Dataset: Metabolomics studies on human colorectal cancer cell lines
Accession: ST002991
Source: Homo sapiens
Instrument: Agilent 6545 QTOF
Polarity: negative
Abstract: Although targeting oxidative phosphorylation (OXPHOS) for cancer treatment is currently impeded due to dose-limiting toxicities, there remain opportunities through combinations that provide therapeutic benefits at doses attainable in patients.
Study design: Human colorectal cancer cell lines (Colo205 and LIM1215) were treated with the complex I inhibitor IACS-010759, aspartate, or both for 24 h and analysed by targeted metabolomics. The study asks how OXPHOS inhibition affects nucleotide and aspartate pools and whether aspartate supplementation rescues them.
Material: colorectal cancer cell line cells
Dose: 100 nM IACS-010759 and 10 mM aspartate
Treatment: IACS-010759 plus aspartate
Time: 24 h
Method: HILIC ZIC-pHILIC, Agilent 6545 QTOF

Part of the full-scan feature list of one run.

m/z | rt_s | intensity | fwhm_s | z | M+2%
703.192 | 1016 | 2.9e3 | 13 | - | -
864.275 | 1016 | 2.4e3 | 11 | - | -
330.998 | 1016 | 2.2e3 | 7 | - | -
148.065 | 1017 | 9.2e3 | 25 | - | -
129.053 | 1017 | 5.5e3 | 25 | - | -
418.098 | 1017 | 2.3e3 | 20 | - | -
152.012 | 1018 | 6.5e3 | 21 | - | -
327.111 | 1018 | 4.9e3 | 24 | - | -
316.083 | 1018 | 3.0e3 | 16 | - | -
498.144 | 1018 | 2.6e3 | 7 | - | -
444.995 | 1018 | 2.2e3 | 18 | - | -
85.030 | 1018 | 5.7e3 | 39 | - | -
681.212 | 1018 | 5.0e3 | 11 | 1 | -
193.035 | 1019 | 2.5e3 | 24 | - | -
850.248 | 1019 | 2.5e3 | 9 | - | -
293.118 | 1020 | 5.6e3 | 13 | - | -
265.019 | 1020 | 2.4e3 | 9 | - | -
293.097 | 1020 | 7.4e3 | 14 | - | -
281.002 | 1020 | 2.2e3 | 10 | - | -
680.225 | 1020 | 2.2e3 | 10 | - | -
329.114 | 1021 | 6.4e3 | 17 | 1 | -
328.127 | 1021 | 5.2e3 | 14 | - | -
519.144 | 1021 | 3.9e3 | 12 | - | -
328.148 | 1021 | 2.9e3 | 5 | - | -
327.132 | 1021 | 2.7e3 | 9 | - | -
1067.043 | 1022 | 5.1e3 | 21 | - | -
520.129 | 1022 | 4.9e3 | 14 | - | -
85.041 | 1022 | 3.1e3 | 35 | - | -
688.183 | 1022 | 2.1e3 | 9 | - | -
337.062 | 1022 | 8.6e3 | 14 | 1 | -
872.230 | 1022 | 2.7e3 | 9 | - | -
100.053 | 1022 | 2.2e3 | 22 | - | -
100.041 | 1023 | 4.1e3 | 18 | - | -
689.165 | 1023 | 3.9e3 | 10 | - | -
498.147 | 1023 | 2.6e3 | 6 | - | -
667.183 | 1023 | 2.5e3 | 11 | - | -
359.044 | 1024 | 7.2e3 | 14 | 1 | -
359.066 | 1024 | 4.0e3 | 14 | - | -
711.145 | 1024 | 2.4e3 | 11 | - | -
542.109 | 1024 | 2.1e3 | 16 | - | -
292.114 | 1024 | 9.6e3 | 16 | - | -
130.051 | 1024 | 9.4e3 | 16 | - | -
168.043 | 1024 | 7.5e3 | 27 | - | -
130.065 | 1024 | 4.9e3 | 18 | - | -
292.134 | 1024 | 4.8e3 | 18 | - | -
609.092 | 1024 | 2.3e3 | 8 | - | -
308.095 | 1025 | 2.3e3 | 24 | - | -
307.098 | 1026 | 3.1e3 | 4 | - | -
528.082 | 1026 | 2.9e3 | 10 | - | -
337.083 | 1026 | 5.3e3 | 13 | - | -
339.924 | 1027 | 3.2e3 | 14 | - | -
314.117 | 1028 | 9.3e3 | 16 | - | -
560.897 | 1028 | 8.2e3 | 24 | - | -
527.095 | 1028 | 2.6e3 | 11 | - | -
327.132 | 1028 | 2.1e3 | 7 | - | -
291.151 | 1028 | 3.1e3 | 18 | - | -
336.078 | 1029 | 7.2e3 | 15 | - | -
293.042 | 1029 | 6.6e3 | 10 | - | -
504.129 | 1030 | 3.3e3 | 13 | - | -
617.044 | 1030 | 2.9e3 | 14 | - | -
595.056 | 1030 | 2.9e3 | 17 | - | -
506.039 | 1030 | 2.2e3 | 9 | - | -
167.060 | 1030 | 7.9e3 | 16 | - | -
108.013 | 1030 | 4.5e3 | 30 | - | -
293.060 | 1030 | 3.3e3 | 17 | - | -
108.025 | 1030 | 2.6e3 | 22 | - | -
101.084 | 1031 | 4.5e3 | 21 | - | -
336.099 | 1031 | 3.6e3 | 3 | - | -
373.082 | 1031 | 2.4e3 | 11 | - | -
271.060 | 1031 | 2.1e3 | 7 | - | -
315.024 | 1032 | 3.8e3 | 11 | - | -
156.030 | 1032 | 2.9e3 | 20 | - | -
483.075 | 1032 | 2.8e3 | 10 | - | -
361.029 | 1032 | 2.4e3 | 20 | - | -
639.018 | 1032 | 2.2e3 | 12 | - | -
291.130 | 1032 | 6.3e3 | 15 | - | -
335.093 | 1032 | 3.5e3 | 14 | - | -
307.099 | 1033 | 2.0e3 | 16 | - | -
313.133 | 1034 | 6.2e3 | 11 | - | -
270.095 | 1034 | 4.6e3 | 14 | - | -
448.026 | 1034 | 3.3e3 | 11 | - | -
301.065 | 1034 | 3.1e3 | 7 | - | -
101.072 | 1034 | 8.9e3 | 22 | - | -
270.076 | 1034 | 8.4e3 | 14 | - | -
109.041 | 1035 | 6.9e3 | 22 | - | -
109.054 | 1035 | 4.0e3 | 18 | - | -
84.046 | 1035 | 3.9e3 | 24 | - | -
594.995 | 1035 | 3.7e3 | 20 | - | -
86.011 | 1035 | 3.5e3 | 4 | - | -
594.070 | 1036 | 3.2e3 | 15 | - | -
160.062 | 1036 | 2.6e3 | 14 | - | -
460.107 | 1036 | 2.5e3 | 11 | - | -
357.076 | 1036 | 2.1e3 | 13 | - | -
278.099 | 1036 | 3.0e3 | 12 | - | -
314.039 | 1036 | 2.7e3 | 10 | - | -
448.003 | 1037 | 6.2e3 | 21 | - | -
292.057 | 1038 | 1.0e4 | 16 | - | -
319.026 | 1038 | 7.4e3 | 18 | - | -
292.078 | 1038 | 5.1e3 | 17 | - | -
319.047 | 1038 | 3.6e3 | 16 | - | -
573.016 | 1038 | 3.3e3 | 16 | - | -
207.036 | 1038 | 2.6e3 | 20 | - | -
322.061 | 1038 | 2.2e3 | 9 | - | -
439.053 | 1038 | 2.0e3 | 12 | - | -
312.093 | 1038 | 5.1e3 | 15 | - | -
273.005 | 1038 | 2.5e3 | 20 | - | -
312.113 | 1038 | 2.5e3 | 16 | - | -
304.089 | 1039 | 5.0e3 | 9 | - | -
89.056 | 1039 | 2.7e3 | 16 | - | -
616.055 | 1039 | 2.7e3 | 18 | - | -
300.081 | 1040 | 5.0e3 | 16 | - | -
115.017 | 1041 | 1.1e4 | 22 | - | -
428.024 | 1041 | 2.9e3 | 28 | - | -
304.070 | 1041 | 1.0e4 | 18 | - | -
339.925 | 1041 | 2.8e3 | 87 | - | -
297.990 | 1042 | 2.4e3 | 7 | - | -
279.026 | 1043 | 1.1e4 | 18 | - | -
487.122 | 1043 | 2.9e3 | 9 | - | -
448.028 | 1043 | 2.5e3 | 8 | - | -
394.996 | 1043 | 2.4e3 | 11 | - | -
134.035 | 1043 | 5.9e3 | 21 | - | -
279.045 | 1043 | 5.5e3 | 18 | - | -
134.048 | 1044 | 3.2e3 | 22 | - | -
81.964 | 1044 | 2.2e3 | 26 | - | -
352.096 | 1044 | 2.1e3 | 14 | - | -
267.071 | 1045 | 5.8e3 | 20 | - | -
267.091 | 1045 | 3.1e3 | 22 | - | -
301.007 | 1045 | 2.8e3 | 18 | - | -
1045.005 | 1045 | 1.1e4 | 26 | 1 | 12
125.023 | 1045 | 8.5e3 | 27 | - | -
487.098 | 1045 | 5.1e3 | 18 | - | -
287.068 | 1045 | 4.5e3 | 15 | - | -
603.983 | 1045 | 2.5e3 | 6 | - | -
114.020 | 1046 | 1.1e4 | 22 | - | -
114.033 | 1046 | 5.2e3 | 24 | - | -
271.023 | 1046 | 4.8e3 | 22 | - | -
775.049 | 1046 | 2.8e3 | 16 | - | -
224.024 | 1046 | 2.6e3 | 10 | - | -
331.004 | 1047 | 3.0e3 | 39 | - | -
297.971 | 1048 | 8.5e3 | 15 | - | -
120.054 | 1048 | 4.5e3 | 13 | - | -
224.022 | 1048 | 2.8e3 | 18 | - | -
154.012 | 1049 | 9.8e3 | 18 | 1 | -
287.049 | 1049 | 8.9e3 | 13 | - | -
297.991 | 1049 | 4.2e3 | 9 | - | -
81.954 | 1049 | 3.7e3 | 23 | - | -
194.005 | 1049 | 2.8e3 | 17 | - | -
753.067 | 1049 | 2.6e3 | 15 | - | -
243.097 | 1049 | 2.3e3 | 18 | - | -
271.003 | 1049 | 9.2e3 | 21 | - | -
323.048 | 1050 | 7.2e3 | 20 | - | -
375.949 | 1050 | 6.8e3 | 16 | - | -
710.045 | 1050 | 4.3e3 | 20 | - | -
164.000 | 1050 | 2.9e3 | 30 | - | -
632.068 | 1050 | 2.2e3 | 22 | - | -
86.012 | 1051 | 3.9e3 | 110 | - | -
269.964 | 1051 | 2.3e3 | 15 | - | -
154.029 | 1051 | 4.7e3 | 22 | - | -
299.968 | 1051 | 3.8e3 | 16 | - | -
487.123 | 1051 | 2.7e3 | 9 | - | -
444.994 | 1051 | 2.4e3 | 12 | - | -
345.004 | 1051 | 2.1e3 | 11 | - | -
322.043 | 1052 | 2.1e3 | 14 | - | -
560.899 | 1053 | 7.4e3 | 20 | - | -
131.060 | 1053 | 7.2e3 | 20 | - | -
156.948 | 1053 | 3.5e3 | 5 | - | -
116.072 | 1053 | 2.6e3 | 7 | - | -
231.004 | 1053 | 2.5e3 | 23 | - | -
324.030 | 1053 | 2.2e3 | 22 | - | -
613.139 | 1053 | 1.1e4 | 20 | - | -
128.021 | 1053 | 3.6e3 | 66 | - | -
156.959 | 1054 | 2.4e3 | 14 | - | -
208.985 | 1055 | 4.3e3 | 13 | - | -
259.976 | 1055 | 3.3e3 | 18 | - | -
335.933 | 1055 | 2.4e3 | 19 | - | -
650.035 | 1057 | 5.2e3 | 16 | - | -
672.016 | 1057 | 3.3e3 | 16 | - | -
79.004 | 1057 | 2.7e3 | 14 | - | -
635.117 | 1057 | 2.1e3 | 16 | - | -
321.128 | 1057 | 2.0e3 | 15 | - | -
306.097 | 1057 | 6.7e3 | 42 | - | -
603.984 | 1057 | 2.4e3 | 7 | - | -
614.140 | 1059 | 2.7e3 | 20 | - | -
313.929 | 1060 | 2.2e3 | 12 | - | -
471.902 | 1060 | 2.2e3 | 14 | - | -
292.890 | 1061 | 4.4e3 | 68 | - | -
244.984 | 1061 | 2.1e3 | 45 | - | -
233.942 | 1063 | 2.5e3 | 20 | - | -
174.971 | 1064 | 5.5e3 | 6 | - | -
154.036 | 1064 | 3.2e3 | 32 | - | -
156.946 | 1064 | 5.2e3 | 70 | - | -
231.005 | 1064 | 2.5e3 | 164 | - | -
350.870 | 1064 | 2.1e3 | 24 | - | -
129.019 | 1065 | 8.4e3 | 20 | - | -
129.034 | 1065 | 4.1e3 | 20 | - | -
352.097 | 1065 | 3.5e3 | 5 | 1 | -
85.030 | 1065 | 3.3e3 | 21 | - | -
400.890 | 1066 | 3.4e3 | 9 | - | -
257.930 | 1066 | 2.3e3 | 16 | - | -
117.033 | 1068 | 4.4e3 | 16 | - | -
112.041 | 1068 | 2.7e3 | 35 | - | -
82.976 | 1068 | 2.1e3 | 39 | - | -
117.019 | 1068 | 8.2e3 | 16 | 1 | -
61.003 | 1068 | 4.4e3 | 46 | - | -
215.052 | 1068 | 2.0e3 | 21 | - | -
60.994 | 1069 | 9.5e3 | 46 | - | -
334.916 | 1069 | 4.7e3 | 37 | - | -
440.883 | 1069 | 2.8e3 | 11 | - | -
234.926 | 1070 | 4.2e3 | 6 | - | -
103.040 | 1070 | 3.1e3 | 17 | - | -
162.960 | 1070 | 3.7e3 | 62 | - | -
310.900 | 1070 | 3.1e3 | 60 | - | -
144.976 | 1070 | 2.8e3 | 39 | - | -
190.032 | 1070 | 2.2e3 | 18 | - | -
171.039 | 1072 | 2.4e3 | 16 | - | -
234.923 | 1072 | 3.9e3 | 56 | - | -
275.144 | 1072 | 3.0e3 | 18 | - | -
275.124 | 1073 | 6.0e3 | 18 | - | -
292.911 | 1073 | 2.4e3 | 28 | - | -
233.942 | 1074 | 2.6e3 | 46 | - | -
255.234 | 1074 | 2.5e3 | 9 | - | -
228.949 | 1074 | 5.9e3 | 43 | - | -
506.831 | 1074 | 3.7e3 | 28 | - | -
166.070 | 1074 | 2.1e3 | 30 | - | -
400.867 | 1075 | 9.4e3 | 32 | - | -
400.890 | 1075 | 4.1e3 | 23 | - | -
201.050 | 1076 | 2.1e3 | 13 | - | -
612.794 | 1076 | 2.1e3 | 29 | - | -
111.001 | 1078 | 2.4e3 | 62 | - | -
281.003 | 1078 | 2.2e3 | 27 | - | -
334.895 | 1078 | 1.1e4 | 32 | - | -
560.899 | 1078 | 7.0e3 | 5 | - | -
334.124 | 1078 | 3.2e3 | 17 | - | -
546.823 | 1078 | 2.5e3 | 29 | - | -
824.722 | 1078 | 2.2e3 | 25 | - | -
294.924 | 1079 | 5.8e3 | 15 | - | -
440.860 | 1079 | 5.3e3 | 34 | - | -
188.035 | 1080 | 3.5e3 | 35 | - | -
337.965 | 1080 | 2.3e3 | 19 | - | -
271.973 | 1080 | 2.2e3 | 16 | - | -
417.094 | 1081 | 2.4e3 | 4 | - | -
74.036 | 1082 | 6.2e3 | 23 | - | -
189.030 | 1082 | 3.3e3 | 24 | - | -
105.051 | 1082 | 3.5e3 | 20 | - | -
126.017 | 1083 | 5.4e3 | 23 | - | -
259.013 | 1083 | 3.5e3 | 8 | - | -
443.909 | 1083 | 3.1e3 | 17 | - | -
377.937 | 1083 | 2.8e3 | 16 | - | -
126.031 | 1083 | 2.7e3 | 24 | - | -
188.956 | 1084 | 7.4e3 | 53 | - | -
189.013 | 1084 | 4.5e3 | 24 | - | -
188.017 | 1084 | 4.1e3 | 20 | - | -
231.059 | 1085 | 7.9e3 | 16 | 1 | -
278.000 | 1085 | 4.0e3 | 18 | - | -
483.901 | 1085 | 2.2e3 | 19 | - | -
257.929 | 1085 | 2.1e3 | 10 | - | -
278.020 | 1085 | 2.1e3 | 20 | - | -
229.012 | 1086 | 2.2e3 | 30 | - | -
122.982 | 1086 | 1.1e4 | 85 | - | -
325.113 | 1087 | 7.8e3 | 20 | 1 | -
231.077 | 1087 | 3.6e3 | 16 | - | -
388.108 | 1087 | 2.3e3 | 21 | - | -
322.066 | 1088 | 2.2e3 | 22 | - | -
156.960 | 1089 | 2.7e3 | 11 | - | -
325.134 | 1090 | 3.7e3 | 22 | - | -
162.975 | 1091 | 2.1e3 | 32 | - | -
322.043 | 1091 | 3.6e3 | 20 | - | -
417.095 | 1091 | 2.8e3 | 11 | - | -
120.053 | 1092 | 4.5e3 | 49 | - | -
352.097 | 1093 | 2.6e3 | 18 | - | -
264.907 | 1095 | 2.1e3 | 18 | - | -
436.844 | 1096 | 2.4e3 | 28 | - | -
286.889 | 1097 | 2.9e3 | 23 | - | -
444.996 | 1097 | 2.3e3 | 19 | - | -
345.001 | 1097 | 2.1e3 | 44 | - | -
194.906 | 1097 | 2.1e3 | 32 | - | -
259.024 | 1098 | 9.3e3 | 6 | - | -
101.037 | 1098 | 3.6e3 | 18 | - | -
224.915 | 1098 | 2.9e3 | 22 | - | -
458.825 | 1098 | 2.1e3 | 30 | - | -
352.861 | 1099 | 3.7e3 | 28 | - | -
259.022 | 1100 | 1.0e4 | 26 | - | -
103.004 | 1101 | 5.0e3 | 19 | - | -
103.017 | 1101 | 3.1e3 | 20 | - | -
158.944 | 1101 | 2.7e3 | 22 | - | -
101.025 | 1102 | 7.3e3 | 18 | - | -
145.014 | 1102 | 5.2e3 | 18 | - | -
145.029 | 1103 | 3.1e3 | 18 | - | -
852.103 | 1105 | 2.1e3 | 20 | - | -
403.553 | 1106 | 2.5e3 | 7 | - | -
281.002 | 1106 | 2.4e3 | 57 | - | -
594.960 | 1107 | 2.3e3 | 83 | - | -
382.550 | 1108 | 2.9e3 | 18 | - | -
417.095 | 1109 | 3.9e3 | 12 | - | -
169.007 | 1109 | 2.3e3 | 10 | - | -
560.899 | 1109 | 5.7e3 | 7 | - | -
549.951 | 1109 | 5.2e3 | 20 | 1 | -
168.991 | 1110 | 3.4e3 | 19 | - | -
234.924 | 1110 | 2.8e3 | 7 | - | -
506.990 | 1111 | 5.7e3 | 21 | - | -
527.969 | 1112 | 1.1e4 | 20 | 1 | 7
156.960 | 1112 | 2.2e3 | 9 | - | -
593.914 | 1112 | 2.2e3 | 16 | - | -
444.996 | 1112 | 2.1e3 | 7 | - | -
571.932 | 1112 | 3.2e3 | 16 | - | -
333.079 | 1114 | 8.2e3 | 20 | 1 | -
257.924 | 1114 | 2.2e3 | 9 | - | -
426.020 | 1114 | 2.1e3 | 21 | - | -
435.082 | 1114 | 2.5e3 | 69 | - | -
352.097 | 1116 | 2.1e3 | 12 | - | -
120.053 | 1118 | 4.1e3 | 4 | - | -
334.062 | 1118 | 2.6e3 | 17 | - | -
1054.013 | 1120 | 6.8e3 | 20 | 1 | -
560.898 | 1120 | 5.8e3 | 9 | - | -
155.011 | 1120 | 2.7e3 | 24 | - | -
87.021 | 1120 | 2.5e3 | 24 | - | -
236.987 | 1121 | 8.7e3 | 22 | - | -
235.991 | 1122 | 3.3e3 | 16 | - | -
154.996 | 1122 | 6.6e3 | 22 | - | -
237.006 | 1122 | 4.5e3 | 24 | - | -
159.010 | 1122 | 2.1e3 | 19 | - | -
135.033 | 1123 | 7.5e3 | 22 | 1 | -
334.916 | 1123 | 3.3e3 | 34 | - | -
117.008 | 1123 | 3.2e3 | 20 | - | -
72.994 | 1124 | 3.5e3 | 24 | - | -
314.964 | 1124 | 2.1e3 | 22 | - | -
116.020 | 1125 | 6.4e3 | 20 | - | -
87.009 | 1126 | 4.8e3 | 22 | - | -
136.985 | 1126 | 2.2e3 | 24 | - | -
116.007 | 1127 | 1.1e4 | 21 | - | -
384.956 | 1128 | 2.2e3 | 17 | - | -
594.961 | 1129 | 2.1e3 | 66 | - | -
402.994 | 1130 | 7.3e3 | 20 | - | -
257.930 | 1130 | 2.5e3 | 6 | - | -
403.017 | 1131 | 4.2e3 | 11 | - | -
587.028 | 1132 | 3.1e3 | 21 | 1 | -
609.010 | 1132 | 2.6e3 | 17 | - | -
241.011 | 1132 | 2.3e3 | 20 | - | -
352.097 | 1132 | 2.3e3 | 5 | - | -
257.925 | 1135 | 2.5e3 | 16 | - | -
630.991 | 1135 | 2.1e3 | 18 | - | -
294.923 | 1135 | 4.4e3 | 40 | - | -
115.921 | 1135 | 3.6e3 | 78 | - | -
144.975 | 1135 | 3.1e3 | 38 | - | -
565.047 | 1136 | 1.1e4 | 20 | 1 | 9
560.898 | 1137 | 5.6e3 | 27 | - | -
247.445 | 1137 | 2.3e3 | 11 | - | -
562.900 | 1137 | 2.8e3 | 6 | - | -
603.987 | 1137 | 2.1e3 | 9 | - | -
271.999 | 1138 | 3.3e3 | 22 | - | -
100.986 | 1139 | 3.6e3 | 37 | - | -
234.923 | 1139 | 5.0e3 | 17 | - | -
370.867 | 1140 | 2.2e3 | 19 | - | -
259.921 | 1140 | 2.2e3 | 49 | - | -
234.926 | 1141 | 4.8e3 | 11 | - | -
156.960 | 1141 | 4.3e3 | 13 | - | -
115.934 | 1141 | 2.5e3 | 48 | - | -
350.869 | 1143 | 2.5e3 | 19 | - | -
362.071 | 1145 | 3.1e3 | 9 | - | -
194.939 | 1145 | 2.8e3 | 38 | - | -
261.016 | 1145 | 2.1e3 | 25 | - | -
362.050 | 1146 | 5.9e3 | 19 | 1 | -
234.940 | 1147 | 3.1e3 | 5 | - | -
331.001 | 1147 | 2.2e3 | 70 | - | -
100.934 | 1148 | 2.6e3 | 81 | - | -
120.053 | 1149 | 4.8e3 | 49 | - | -
603.986 | 1149 | 2.6e3 | 16 | - | -
196.903 | 1149 | 2.2e3 | 38 | - | -
336.920 | 1149 | 2.1e3 | 46 | - | -
130.993 | 1149 | 3.9e3 | 68 | - | -
238.996 | 1149 | 2.1e3 | 31 | - | -
260.016 | 1150 | 3.2e3 | 13 | - | -
127.026 | 1151 | 2.3e3 | 15 | - | -
234.923 | 1151 | 5.3e3 | 9 | - | -
194.906 | 1152 | 3.2e3 | 37 | - | -
292.911 | 1153 | 5.5e3 | 36 | - | -
189.051 | 1153 | 3.8e3 | 22 | - | -
435.082 | 1154 | 2.6e3 | 79 | - | -
440.131 | 1154 | 2.2e3 | 23 | - | -
188.035 | 1155 | 2.6e3 | 68 | - | -
111.001 | 1155 | 2.4e3 | 73 | - | -
275.088 | 1155 | 2.3e3 | 17 | - | -
258.940 | 1155 | 4.6e3 | 156 | - | -
233.942 | 1155 | 4.0e3 | 36 | - | -
138.941 | 1155 | 3.8e3 | 20 | - | -
137.936 | 1155 | 2.8e3 | 34 | - | -
313.951 | 1155 | 2.7e3 | 37 | - | -
292.891 | 1156 | 9.8e3 | 36 | 1 | -
260.022 | 1157 | 3.1e3 | 10 | - | -
370.868 | 1157 | 2.1e3 | 15 | 1 | -
352.097 | 1158 | 4.3e3 | 24 | - | -
233.924 | 1158 | 8.0e3 | 37 | - | -
352.075 | 1159 | 7.8e3 | 54 | - | -
313.930 | 1159 | 4.7e3 | 32 | - | -
425.080 | 1159 | 3.2e3 | 18 | - | -
221.059 | 1159 | 2.8e3 | 17 | - | -
391.907 | 1159 | 2.4e3 | 30 | - | -
156.947 | 1160 | 7.6e3 | 45 | - | -
234.924 | 1160 | 6.3e3 | 14 | - | -
418.075 | 1160 | 2.8e3 | 42 | - | -
